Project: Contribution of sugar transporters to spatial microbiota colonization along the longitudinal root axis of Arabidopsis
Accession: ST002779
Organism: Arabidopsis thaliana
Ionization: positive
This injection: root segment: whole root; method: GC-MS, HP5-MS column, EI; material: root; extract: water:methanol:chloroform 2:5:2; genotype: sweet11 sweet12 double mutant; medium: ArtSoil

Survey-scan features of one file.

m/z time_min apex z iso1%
111.1 21.21 9.6e3 - -
268.2 21.21 6.0e3 - -
156.0 21.21 4.7e3 - -
414.3 21.21 3.1e3 1 44
395.3 21.21 2.6e3 1 26
185.1 21.22 8.2e3 1 20
324.2 21.22 3.3e3 - -
332.1 21.34 2.7e3 - -
324.1 21.35 4.0e3 1 35
179.0 21.40 1.3e4 1 20
119.0 21.40 9.8e3 1 12
137.0 21.40 7.9e3 - -
219.1 21.40 7.5e3 - -
173.0 21.40 5.4e3 1 21
203.1 21.40 4.7e3 - -
243.1 21.40 4.5e3 - -
139.0 21.40 4.3e3 - -
357.1 21.40 4.2e3 1 31
231.1 21.40 3.8e3 - -
101.0 21.40 3.1e3 - -
116.0 21.40 2.7e3 - -
89.0 21.40 2.6e3 - -
103.0 21.40 1.7e4 1 14
129.0 21.40 1.5e4 - -
218.1 21.40 1.5e4 - -
331.1 21.40 9.9e3 - -
233.1 21.40 8.4e3 1 28
361.2 21.40 8.4e3 1 30
189.0 21.40 7.4e3 - -
319.1 21.40 6.9e3 1 35
159.0 21.40 6.1e3 1 18
169.0 21.40 5.6e3 - -
305.1 21.40 5.1e3 - -
220.1 21.40 4.3e3 - -
91.0 21.40 4.0e3 - -
332.1 21.40 3.8e3 - -
263.1 21.40 3.7e3 1 28
157.0 21.40 3.7e3 - -
259.1 21.40 3.7e3 - -
143.0 21.40 3.6e3 - -
